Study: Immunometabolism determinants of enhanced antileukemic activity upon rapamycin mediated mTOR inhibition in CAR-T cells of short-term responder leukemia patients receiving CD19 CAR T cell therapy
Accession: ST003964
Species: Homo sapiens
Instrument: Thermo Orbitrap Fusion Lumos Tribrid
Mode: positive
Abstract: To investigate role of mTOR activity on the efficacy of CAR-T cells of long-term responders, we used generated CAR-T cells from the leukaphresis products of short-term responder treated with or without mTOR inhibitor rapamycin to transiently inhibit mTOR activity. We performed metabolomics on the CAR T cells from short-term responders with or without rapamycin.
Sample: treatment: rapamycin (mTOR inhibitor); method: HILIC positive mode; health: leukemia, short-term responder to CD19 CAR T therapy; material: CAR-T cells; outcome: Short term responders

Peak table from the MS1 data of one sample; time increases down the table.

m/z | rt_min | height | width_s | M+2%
293.1750 | 6.51 | 1.2e5 | 21 | -
112.0393 | 6.52 | 3.7e5 | 70 | -
161.0638 | 6.52 | 2.6e5 | 51 | -
121.9661 | 6.52 | 1.3e6 | 7 | -
102.1310 | 6.52 | 6.5e5 | 20 | -
144.9883 | 6.52 | 3.1e5 | 14 | -
290.1603 | 6.52 | 1.6e5 | 57 | -
575.5033 | 6.53 | 1.6e5 | 18 | -
152.0473 | 6.53 | 1.5e5 | 82 | -
578.5222 | 6.54 | 3.8e5 | 22 | -
91.0542 | 6.54 | 3.2e5 | 82 | -
212.1645 | 6.54 | 1.7e5 | 70 | -
100.0757 | 6.55 | 6.7e5 | 11 | -
148.0968 | 6.55 | 5.6e5 | 83 | -
96.0444 | 6.55 | 1.2e5 | 38 | -
394.3527 | 6.56 | 1.8e5 | 18 | -
121.9661 | 6.57 | 1.3e6 | 6 | -
75.0997 | 6.58 | 8.5e5 | 10 | -
81.0447 | 6.58 | 7.1e5 | 2 | -
220.1697 | 6.60 | 1.9e5 | 28 | -
137.0961 | 6.60 | 1.7e5 | 11 | -
716.5221 | 6.61 | 1.1e6 | 22 | -
181.1336 | 6.61 | 1.3e5 | 29 | -
577.5189 | 6.62 | 9.9e5 | 18 | -
454.4256 | 6.62 | 2.0e5 | 84 | -
106.0732 | 6.62 | 1.5e5 | 19 | -
334.1862 | 6.62 | 1.3e5 | 19 | -
364.1423 | 6.63 | 2.3e5 | 58 | -
356.0702 | 6.63 | 1.6e5 | 17 | -
107.0603 | 6.63 | 1.3e5 | 21 | -
272.1503 | 6.64 | 1.8e5 | 70 | -
117.1023 | 6.64 | 1.2e5 | 6 | -
112.0586 | 6.64 | 1.2e5 | 58 | -
120.0808 | 6.65 | 1.3e6 | 17 | -
102.1314 | 6.65 | 5.2e5 | 18 | -
717.5255 | 6.65 | 4.3e5 | 20 | -
250.0253 | 6.65 | 3.8e5 | 74 | -
144.9849 | 6.66 | 2.2e5 | 4 | -
102.0550 | 6.66 | 1.9e5 | 23 | -
75.0997 | 6.66 | 8.6e5 | 13 | -
704.5217 | 6.66 | 1.8e5 | 21 | -
648.4622 | 6.67 | 3.5e5 | 41 | -
74.0987 | 6.68 | 3.7e5 | 4 | -
312.1556 | 6.68 | 1.3e5 | 35 | -
209.1172 | 6.68 | 1.2e5 | 59 | -
121.9661 | 6.69 | 1.1e6 | 4 | -
247.0939 | 6.69 | 1.8e5 | 65 | -
293.2225 | 6.69 | 1.3e5 | 38 | -
110.0212 | 6.69 | 1.3e5 | 9 | -
399.3583 | 6.70 | 1.4e5 | 11 | -
183.1017 | 6.70 | 1.3e5 | 40 | -
103.0614 | 6.70 | 1.3e5 | 47 | -
74.0982 | 6.71 | 3.6e5 | 7 | -
217.1047 | 6.71 | 2.1e5 | 33 | -
208.9987 | 6.71 | 1.9e5 | 35 | -
125.0961 | 6.71 | 1.5e5 | 10 | -
311.1855 | 6.72 | 2.5e5 | 73 | -
579.5320 | 6.72 | 1.6e5 | 15 | -
720.5493 | 6.73 | 9.8e5 | 20 | 8
253.0206 | 6.73 | 6.9e5 | 71 | -
647.4587 | 6.73 | 6.5e5 | 73 | -
691.5099 | 6.73 | 2.7e5 | 20 | -
276.1959 | 6.73 | 2.5e5 | 17 | -
102.1233 | 6.73 | 2.1e5 | 6 | -
254.0179 | 6.73 | 2.0e5 | 77 | -
117.0658 | 6.73 | 1.6e5 | 9 | -
108.0807 | 6.73 | 1.5e5 | 46 | -
512.4155 | 6.73 | 1.3e5 | 53 | -
88.1120 | 6.75 | 3.9e5 | 18 | -
701.5587 | 6.75 | 2.5e5 | 12 | -
293.1750 | 6.76 | 1.3e5 | 16 | -
610.1840 | 6.76 | 1.2e5 | 28 | -
121.9661 | 6.77 | 1.0e6 | 5 | -
551.6318 | 6.79 | 2.0e5 | 63 | -
690.5061 | 6.80 | 6.2e5 | 21 | -
81.0447 | 6.81 | 7.8e5 | 6 | -
210.0091 | 6.81 | 3.0e5 | 51 | -
549.4875 | 6.81 | 1.9e5 | 16 | -
139.0502 | 6.81 | 1.4e5 | 27 | -
218.1541 | 6.81 | 1.3e5 | 9 | -
118.1226 | 6.82 | 1.2e6 | 9 | -
136.0618 | 6.82 | 5.9e5 | 49 | -
87.0916 | 6.83 | 2.8e5 | 35 | -
168.9825 | 6.83 | 1.8e5 | 49 | -
103.9553 | 6.85 | 1.1e6 | 28 | -
102.1309 | 6.85 | 5.2e5 | 14 | -
185.9587 | 6.85 | 2.6e5 | 21 | -
144.9753 | 6.85 | 2.4e5 | 8 | -
144.9887 | 6.85 | 2.3e5 | 9 | -
187.9569 | 6.85 | 2.0e5 | 6 | -
429.0888 | 6.85 | 1.3e5 | 8 | -
290.1056 | 6.85 | 1.3e5 | 36 | -
268.9984 | 6.85 | 1.2e5 | 7 | -
121.9661 | 6.86 | 1.3e6 | 3 | -
266.9251 | 6.86 | 4.1e5 | 9 | -
162.0661 | 6.87 | 2.8e5 | 68 | -
346.1316 | 6.88 | 1.6e5 | 60 | -
692.5212 | 6.89 | 5.5e5 | 15 | -
211.9931 | 6.89 | 2.6e5 | 17 | -
230.0039 | 6.89 | 1.6e5 | 12 | -
